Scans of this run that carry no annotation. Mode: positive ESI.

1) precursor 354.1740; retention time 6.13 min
105.0347,100; 293.1257,92; 163.0753,86; 279.1038,38; 294.1229,26; 91.0581,25; 106.0374,24; 304.0750,24; 133.0970,22; 198.1017,22; 215.1220,21; 101.0608,19; 184.0145,19; 187.1128,19; 199.0487,19; 222.0589,19; 232.0979,19; 164.0770,13

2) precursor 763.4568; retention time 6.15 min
421.2320,100; 365.1375,39; 435.0862,35; 422.2352,29; 437.0849,28; 419.0750,14; 106.0332,12; 423.2450,12; 197.0133,12; 366.1383,11; 436.0949,11; 178.9994,11; 439.0649,9; 160.9885,8; 199.1075,8; 107.0819,8; 335.3271,8; 381.1232,8

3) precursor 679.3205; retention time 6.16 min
365.1364,100; 337.1054,42; 366.1403,27; 338.1086,10; 367.1418,6; 337.2051,4

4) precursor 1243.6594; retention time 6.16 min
1183.5112,100; 1063.4653,89; 1123.4856,70; 1125.5175,58; 1184.5305,55; 1239.5887,42; 1064.4772,39; 1124.4865,39; 247.1492,37; 944.4255,37; 622.3420,35; 766.3688,32; 1185.5099,32; 943.4349,30; 1003.4532,30; 1065.5033,30; 373.2083,29; 163.1193,27

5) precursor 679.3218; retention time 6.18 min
365.1364,100; 337.1049,53; 366.1376,30; 338.1086,6; 367.1385,5

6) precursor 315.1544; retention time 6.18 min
149.0594,100; 105.0338,24; 245.2214,11; 150.0600,10; 106.0322,9; 148.8842,8; 150.0777,6; 297.2527,6; 120.0432,5; 140.1494,5; 179.0403,5; 191.1842,5; 251.1783,5; 281.1728,5; 97.1226,5; 253.0440,5; 263.2366,5; 119.0780,4

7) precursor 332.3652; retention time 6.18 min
149.0599,100; 105.0329,29; 150.0639,19; 240.2682,9; 330.3183,9; 285.2085,7; 125.0945,6; 208.1689,6; 121.1042,6; 289.1414,5; 149.1026,5; 273.2162,5; 303.0986,5; 193.1631,5; 234.9995,5; 253.2053,5; 161.1346,4; 247.1737,4

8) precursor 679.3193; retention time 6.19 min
365.1359,100; 337.1050,47; 366.1386,32; 338.1081,7; 367.1406,3

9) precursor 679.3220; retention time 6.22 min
365.1364,100; 337.1053,37; 366.1396,22; 338.1061,14

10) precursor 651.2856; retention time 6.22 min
337.1048,100; 338.1062,33; 335.1169,11; 337.2062,9; 365.1292,5; 340.1096,5; 336.1311,5; 339.1165,4; 294.1788,4; 309.2274,4; 353.2244,4; 355.2105,4; 392.1376,4; 565.4360,4; 229.0064,3; 307.1577,3; 320.1965,3; 336.6973,3

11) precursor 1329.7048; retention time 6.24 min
1269.5422,100; 1209.5270,95; 1270.5344,81; 1211.5624,73; 1089.4895,70; 1212.5194,67; 247.1486,64; 1150.5104,62; 647.3503,58; 1208.5308,55; 1211.5206,55; 1272.6353,55; 198.1464,52; 145.1029,48; 1324.6412,48; 217.1035,47; 909.3962,45; 182.1046,44

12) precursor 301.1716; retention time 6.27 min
159.1194,100; 240.1292,100; 137.1296,93; 191.1787,93; 291.1180,93; 293.1774,93; 201.0762,89; 168.0363,86; 258.2444,82; 267.1612,82; 286.2638,82; 155.1060,79; 215.1891,79; 105.0406,75; 261.0483,75; 166.0858,71; 184.1359,71; 230.1181,71

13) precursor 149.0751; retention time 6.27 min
121.0289,100; 105.0322,94; 122.0299,46; 113.0575,28

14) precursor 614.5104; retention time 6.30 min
337.1041,100; 227.2017,34; 338.1076,18; 597.4170,13; 228.2057,11; 598.4229,5; 359.2845,3

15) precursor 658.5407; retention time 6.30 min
227.2005,100; 398.1075,25; 641.4492,23; 301.1407,23; 656.4990,22; 381.1283,17; 383.2054,15; 399.1253,15; 271.0793,15; 253.0719,14; 133.0855,13; 365.1281,11; 625.8967,11; 180.0979,11; 334.8649,11; 481.3612,11; 642.4487,11; 265.1689,10

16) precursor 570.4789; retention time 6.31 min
227.2016,100; 553.3972,34; 228.2027,18; 554.3984,11; 149.0218,6; 359.2839,6; 567.2138,6; 568.4268,6; 166.0960,6; 232.1280,4; 297.1771,4; 95.0861,4; 253.1482,4; 465.3441,4; 131.0679,4; 377.2462,4; 199.0654,4; 227.1269,4

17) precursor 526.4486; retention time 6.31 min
227.1997,100; 509.3672,24; 228.2055,23; 510.3765,7; 133.0831,5; 221.1393,5; 217.1621,5; 524.4195,5; 520.2538,4; 144.0755,4; 151.0925,4; 283.2107,4; 209.1539,4; 223.0464,4; 241.2333,4; 318.0829,4; 169.1255,3; 219.1207,3

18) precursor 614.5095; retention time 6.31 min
337.1037,100; 227.1996,47; 338.1101,12; 339.1021,10; 603.8946,10; 612.4631,10; 597.4183,9; 303.1257,8; 598.4058,8; 301.1351,8; 227.1029,7; 177.1140,7; 95.0490,7; 288.0864,7; 135.0422,7; 143.0855,6; 294.1891,6; 403.3028,6

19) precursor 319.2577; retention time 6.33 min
105.0345,100; 263.0752,76; 151.0632,62; 196.1811,49; 213.1668,49; 300.2285,49; 293.8926,47; 137.1366,44; 141.1279,44; 227.1300,42; 317.2078,40

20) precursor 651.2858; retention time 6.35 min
337.1033,100; 338.1045,31; 339.1035,13; 365.1276,6; 450.2816,5; 363.2568,5; 191.0826,4; 235.1550,4; 324.1772,4; 435.0986,4; 468.6614,4; 648.4174,4; 195.1051,4; 246.0311,4; 252.9839,4; 271.0124,4; 332.0986,4; 434.2021,4

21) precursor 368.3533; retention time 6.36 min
366.1406,100; 106.0854,66; 307.2663,21; 107.0903,8; 227.1301,5; 345.2120,5; 350.3015,5; 263.2385,5; 280.1511,4; 299.2718,4; 365.1552,4; 183.1391,4; 207.9797,4; 211.0676,4; 241.1903,4; 221.1149,4; 276.2077,4; 343.8860,4

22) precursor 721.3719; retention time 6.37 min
379.1528,100; 365.1354,43; 380.1536,36; 366.1373,27; 719.8038,13; 705.4772,12; 257.9316,11; 273.1079,11; 706.4617,11; 313.2826,10; 133.0856,10; 561.1662,10; 177.1141,9; 179.0829,9; 374.0905,8; 698.3944,8; 159.0794,8; 247.2051,8

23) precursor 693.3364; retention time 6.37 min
379.1515,100; 337.1044,64; 380.1569,29; 338.1103,20; 381.1395,13; 381.1058,12; 251.0744,11; 311.9959,10; 210.1155,10; 105.0366,9; 365.1179,9; 690.4786,9; 329.0621,8; 353.0807,8; 376.2047,8; 313.2052,8; 167.0896,8; 305.1945,8

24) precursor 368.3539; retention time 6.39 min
366.1397,100; 106.0889,32; 365.1379,9; 165.0906,8; 221.1443,6; 227.1360,6; 286.2873,6; 347.9793,6; 107.0840,6; 244.1013,6; 307.2637,6; 243.1077,5; 350.3086,4

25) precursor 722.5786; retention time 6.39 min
379.1541,100; 365.1376,70; 366.1373,20; 380.1553,17; 705.4745,17; 381.1110,14; 291.2285,12; 367.1435,11; 436.4502,10; 706.4812,9; 359.2134,8; 641.3420,8; 121.0694,8; 247.2108,8; 133.0672,8; 323.2310,8; 708.4919,8; 560.2149,7

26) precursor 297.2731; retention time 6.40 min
279.2303,100; 183.1365,94; 153.1276,77; 261.2198,54; 251.2362,49; 233.2276,44; 243.2119,40; 135.1169,39; 155.1072,24; 252.2391,21; 154.1301,21; 161.1310,20; 95.0842,20; 153.0897,20; 181.1225,19; 244.2124,17; 107.0840,16; 169.1657,16

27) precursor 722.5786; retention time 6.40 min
379.1522,100; 365.1339,83; 705.4730,56; 380.1501,34; 366.1366,31; 291.2312,24; 706.4839,20; 121.0648,15; 719.4475,13; 199.0206,12; 199.1076,12; 147.0824,12; 602.2642,12; 165.0191,11; 193.1216,11; 347.2751,11; 379.2765,11; 663.4966,11

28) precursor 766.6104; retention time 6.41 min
749.5059,100; 750.5043,46; 103.0512,31; 393.8130,27; 211.1167,26; 429.2736,26; 437.2273,26; 746.6179,26; 91.0563,25; 121.0626,25; 129.0681,25; 365.1434,25; 695.4864,25; 763.3120,25; 119.0499,24; 234.1530,24; 235.1336,24; 292.2386,24

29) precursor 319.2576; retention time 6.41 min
150.0606,100; 106.0394,74; 244.1355,58; 317.6967,51; 261.1216,49; 133.1016,43; 131.0703,38; 149.0662,36; 151.0647,36; 196.1227,36; 207.2090,36; 302.2127,36; 317.1963,30

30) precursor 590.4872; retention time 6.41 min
573.3991,100; 574.4048,52; 353.0865,20; 365.1345,20; 133.0837,19; 379.1589,19; 265.1594,18; 337.1172,16; 380.1559,16; 447.2588,16; 350.1859,15; 143.1070,15; 136.1211,14; 209.1160,14; 221.1342,14; 394.2431,14; 127.1599,13; 172.1251,13

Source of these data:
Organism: Homo sapiens
MS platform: maXis
Material: skin swab
Title: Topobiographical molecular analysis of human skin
